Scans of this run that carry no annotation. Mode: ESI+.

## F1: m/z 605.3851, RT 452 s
144.0759/203,277.2112/200,406.2127/181,605.3849/9999

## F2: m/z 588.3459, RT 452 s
133.0837/431,144.0767/431,166.0868/707,233.1901/756,277.2175/469,585.3253/541,585.8374/431,586.3334/424,588.3474/9999

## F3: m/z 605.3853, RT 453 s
399.1812/319,605.3854/9999

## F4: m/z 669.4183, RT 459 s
227.1974/116,665.9227/96,669.4192/9999

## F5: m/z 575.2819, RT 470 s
455.3333/929,495.3348/434,575.2830/9999

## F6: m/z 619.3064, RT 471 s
265.1013/124,499.3570/768,500.3587/259,539.3508/286,619.3056/9999

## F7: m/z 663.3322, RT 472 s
543.3843/416,663.3297/9999

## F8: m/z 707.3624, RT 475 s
607.4445/555,707.3600/9999

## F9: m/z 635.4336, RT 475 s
371.1619/392,635.4323/9999

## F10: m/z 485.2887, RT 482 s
228.1996/4055,310.3084/2824,365.1391/2939,482.7900/2551,485.2894/9999

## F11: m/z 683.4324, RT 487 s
597.3183/167,683.4305/9999

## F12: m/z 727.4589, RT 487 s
723.9724/161,727.4578/9999

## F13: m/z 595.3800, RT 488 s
333.1821/187,595.3798/9999

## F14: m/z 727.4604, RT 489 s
724.4599/363,727.4587/9999

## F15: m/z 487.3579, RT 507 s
487.3577/9999

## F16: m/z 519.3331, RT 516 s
160.9769/536,333.1848/792,377.2103/600,516.8298/727,517.3688/2207,519.3347/9999

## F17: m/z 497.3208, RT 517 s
166.0961/687,177.1129/561,333.1906/767,378.2260/624,494.8237/476,497.3190/9999

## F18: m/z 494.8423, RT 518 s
144.0753/9999,166.0922/6386,177.1110/8417

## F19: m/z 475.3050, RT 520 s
282.2737/1067,311.2950/1334,333.1820/609,473.3394/1758,475.3050/9999

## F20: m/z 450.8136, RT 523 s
369.2970/9999,370.2999/2193

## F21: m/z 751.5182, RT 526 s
751.5189/9999,751.6289/433

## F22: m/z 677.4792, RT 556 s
676.1068/277,677.4780/9999

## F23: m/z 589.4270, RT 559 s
519.2596/368,589.4270/9999

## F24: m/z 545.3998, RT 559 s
479.3224/251,545.3995/9999

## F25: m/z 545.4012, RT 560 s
479.3051/195,545.4000/9999

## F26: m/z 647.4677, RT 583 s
133.0858/355,647.4687/9999

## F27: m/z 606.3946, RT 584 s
133.0867/864,166.0872/447,177.1129/1042,188.1022/539,283.2577/515,603.4437/3547,604.4467/3381,606.3941/9999

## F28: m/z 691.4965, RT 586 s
691.4965/9999

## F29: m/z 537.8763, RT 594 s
133.0858/9599,144.0755/4868,177.1122/7167,283.2599/9999,377.2117/5707,396.2222/5400,525.2876/5131

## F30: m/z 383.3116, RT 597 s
350.3779/486,368.3840/1100,383.3111/9999

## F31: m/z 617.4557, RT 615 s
616.3979/211,616.4435/317,617.4555/9999

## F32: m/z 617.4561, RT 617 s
616.4413/122,617.4556/9999

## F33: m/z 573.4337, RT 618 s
573.4330/9999

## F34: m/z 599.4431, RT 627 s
597.4180/369,599.4484/9999

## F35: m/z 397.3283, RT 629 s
382.3984/342,397.3282/9999

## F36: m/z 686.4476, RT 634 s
133.0859/386,144.0761/586,166.0853/383,177.1096/335,686.4467/9999

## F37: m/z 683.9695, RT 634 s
144.0760/3498,166.0885/9999,177.1114/4819,188.1008/6996,232.1286/3762,377.2129/4060

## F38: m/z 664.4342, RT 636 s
144.0733/384,166.0907/346,177.1113/456,210.1086/337,333.1831/465,479.2248/373,664.4366/9999

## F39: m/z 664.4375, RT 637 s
122.0625/375,133.0865/290,166.0916/337,177.1123/726,221.1372/309,377.2104/422,664.4349/9999

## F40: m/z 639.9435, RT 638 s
133.0850/9091,144.0751/6020,155.0958/3835,166.0876/5170,177.1098/9999,188.1039/5595,221.1393/3010,232.1277/3039,283.2585/7016,284.2664/3693,311.2958/4006,333.1804/3806,375.1954/3010,421.2311/4829

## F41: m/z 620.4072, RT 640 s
133.0862/621,144.0757/824,166.0877/582,177.1091/726,221.1356/706,377.2148/500,620.4099/9999

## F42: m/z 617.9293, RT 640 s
133.0837/2710,166.0854/1910,177.1098/3628,210.1157/1323,377.2142/1142,427.2941/1377,615.4417/9999

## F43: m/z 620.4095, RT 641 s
133.0824/438,166.0880/784,333.1925/456,377.2070/478,620.4077/9999

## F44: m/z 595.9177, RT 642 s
133.0859/6249,144.0767/8720,166.0874/4631,177.1111/9999,188.1009/3181,377.2141/5737,421.2502/3635

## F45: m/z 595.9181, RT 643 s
97.1003/3252,133.0856/7558,144.0755/9999,155.0983/3764,166.0873/4758,177.1096/9037,188.1009/5180,221.1366/4519,333.1833/5209,377.2160/7709,421.2367/4306,569.3119/4458

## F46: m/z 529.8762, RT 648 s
144.0752/6699,166.0908/5898,177.1104/7699,188.1038/6401,421.2327/6049,527.3914/9999

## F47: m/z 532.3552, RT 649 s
133.0840/489,144.0776/904,377.2071/530,421.2369/604,532.3535/9999

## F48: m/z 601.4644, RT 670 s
601.4644/9999

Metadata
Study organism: Homo sapiens
MS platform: maXis
Sample: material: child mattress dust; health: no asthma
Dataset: Mattress Dust
